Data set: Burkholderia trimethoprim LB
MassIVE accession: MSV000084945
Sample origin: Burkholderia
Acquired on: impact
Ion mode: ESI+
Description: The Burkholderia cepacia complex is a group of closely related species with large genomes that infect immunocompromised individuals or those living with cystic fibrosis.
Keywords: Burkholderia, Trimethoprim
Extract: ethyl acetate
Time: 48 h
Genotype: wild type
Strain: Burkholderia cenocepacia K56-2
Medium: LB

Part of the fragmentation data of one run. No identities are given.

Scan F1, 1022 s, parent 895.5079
# ++++ [over 70%]
895.5124
# ++ [10 to 30%]
337.1185, 336.1105, 338.1254
# + [up to 10%]
234.1829, 265.1870, 250.1768, 893.5136, 368.1240, 623.3196, 178.1195, 236.0347, 355.1286, 369.1299

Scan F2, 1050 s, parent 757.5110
# ++++ [over 70%]
757.5151
# ++ [10 to 30%]
755.0384
# + [up to 10%]
755.5365

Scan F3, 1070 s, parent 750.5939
# ++++ [over 70%]
413.2662
# ++ [10 to 30%]
414.2706, 301.1422
# + [up to 10%]
189.0158, 415.2733

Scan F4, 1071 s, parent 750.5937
# ++++ [over 70%]
413.2668
# ++ [10 to 30%]
414.2702, 301.1412
# + [up to 10%]
189.0159

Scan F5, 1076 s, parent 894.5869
# ++++ [over 70%]
894.5936
# ++ [10 to 30%]
356.1737
# + [up to 10%]
708.4559, 384.2065, 425.2327, 611.3720, 680.4247, 326.1783

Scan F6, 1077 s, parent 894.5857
# ++++ [over 70%]
894.5920
# ++ [10 to 30%]
356.1745, 708.4590
# + [up to 10%]
384.2045, 639.4023, 709.4600, 443.2419, 283.1213, 326.1763, 425.2307

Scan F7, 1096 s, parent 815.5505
# ++++ [over 70%]
815.5588
# + [up to 10%]
813.5807, 813.0789, 117.0906, 813.5251, 812.5148

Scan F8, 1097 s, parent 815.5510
# ++++ [over 70%]
815.5573
# ++ [10 to 30%]
813.5826, 813.0811
# + [up to 10%]
117.0899, 813.5247, 175.1326

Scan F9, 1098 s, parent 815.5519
# ++++ [over 70%]
815.5588
# ++ [10 to 30%]
813.5819, 813.0824
# + [up to 10%]
117.0908, 219.1759, 163.1111

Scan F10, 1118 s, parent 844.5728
# ++++ [over 70%]
844.5790
# ++ [10 to 30%]
842.6070, 842.1029, 117.0904
# + [up to 10%]
175.1318

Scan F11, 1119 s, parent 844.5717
# ++++ [over 70%]
844.5787
# ++ [10 to 30%]
842.6065, 842.1025
# + [up to 10%]
117.0903, 175.1335

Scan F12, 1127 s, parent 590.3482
# ++++ [over 70%]
244.2140
# +++ [30 to 70%]
157.1449
# ++ [10 to 30%]
245.2173
# + [up to 10%]
504.2246, 227.2124, 274.2129, 86.0598

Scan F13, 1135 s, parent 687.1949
# ++++ [over 70%]
685.2021, 73.0462
# +++ [30 to 70%]
687.1993, 221.0838, 147.0648, 430.0866, 149.0439, 429.0869, 225.0425, 359.0275, 341.0166, 431.0878, 239.0952
# ++ [10 to 30%]
342.0179

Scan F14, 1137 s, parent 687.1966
# ++++ [over 70%]
685.2018, 73.0461
# +++ [30 to 70%]
221.0839, 147.0653, 687.1976, 359.0277, 430.0880, 341.0178, 149.0441, 355.0697, 342.0190, 429.0886, 239.0945, 225.0426

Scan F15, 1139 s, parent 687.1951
# ++++ [over 70%]
685.2033, 73.0462
# +++ [30 to 70%]
221.0842, 687.2016, 147.0647, 149.0440, 341.0175, 359.0281, 429.0880, 430.0886, 342.0175, 225.0421, 431.0854, 239.0955

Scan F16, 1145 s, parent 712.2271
# ++++ [over 70%]
712.2328

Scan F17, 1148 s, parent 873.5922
# ++++ [over 70%]
873.5995
# ++ [10 to 30%]
871.6232, 871.1190
# + [up to 10%]
117.0911, 175.1332

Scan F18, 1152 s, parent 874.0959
# ++++ [over 70%]
874.1021
# ++ [10 to 30%]
871.6262
# + [up to 10%]
871.1161, 872.5882, 872.1265, 117.0910

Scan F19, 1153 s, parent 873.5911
# ++++ [over 70%]
873.5998
# ++ [10 to 30%]
871.6198, 871.1202
# + [up to 10%]
175.1317, 117.0907

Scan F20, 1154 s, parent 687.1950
# ++++ [over 70%]
685.2018, 73.0459, 221.0836
# +++ [30 to 70%]
147.0646, 341.0176, 687.1994, 149.0446, 359.0286, 430.0889, 429.0882, 431.0870, 342.0180, 225.0424, 355.0696

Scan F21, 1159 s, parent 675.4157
# ++++ [over 70%]
675.4218
# + [up to 10%]
115.0857

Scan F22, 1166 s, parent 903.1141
# ++++ [over 70%]
903.1227
# ++ [10 to 30%]
900.6426, 900.1420, 901.1463
# + [up to 10%]
117.0906, 175.1317

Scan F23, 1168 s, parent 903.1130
# ++++ [over 70%]
903.1215
# ++ [10 to 30%]
900.6414, 117.0901, 900.1432
# + [up to 10%]
901.1479, 175.1307

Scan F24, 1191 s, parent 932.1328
# ++++ [over 70%]
932.1431
# ++ [10 to 30%]
929.6691
# + [up to 10%]
930.1666, 929.1652, 117.0903

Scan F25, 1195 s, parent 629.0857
# ++++ [over 70%]
629.0898
# + [up to 10%]
627.4344, 117.0900

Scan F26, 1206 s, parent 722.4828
# ++++ [over 70%]
119.0845
# ++ [10 to 30%]
681.4706
# + [up to 10%]
135.0795, 129.0531, 120.0875, 722.4888, 111.0435, 91.0540, 682.4741

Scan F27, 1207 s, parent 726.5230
# ++++ [over 70%]
119.0846
# ++ [10 to 30%]
726.5289
# + [up to 10%]
681.4700, 120.0882, 129.0540, 135.0797, 111.0433, 682.4756, 91.0536, 133.0640

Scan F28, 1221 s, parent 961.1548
# ++++ [over 70%]
961.1625
# ++ [10 to 30%]
958.6868, 959.1866, 958.1810
# + [up to 10%]
117.0901

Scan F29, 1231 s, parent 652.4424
# ++++ [over 70%]
495.2662
# +++ [30 to 70%]
439.2020, 652.4470, 607.3894
# ++ [10 to 30%]
496.2703, 608.3933, 383.1396, 440.2065, 551.3267
# + [up to 10%]
497.2726, 609.3943, 327.0779, 384.1452, 552.3348

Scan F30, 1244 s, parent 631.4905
# ++++ [over 70%]
474.3125, 586.4368
# +++ [30 to 70%]
587.4416, 418.2503, 475.3167
# ++ [10 to 30%]
530.3751
# + [up to 10%]
362.1878, 419.2509, 531.3768, 324.2074
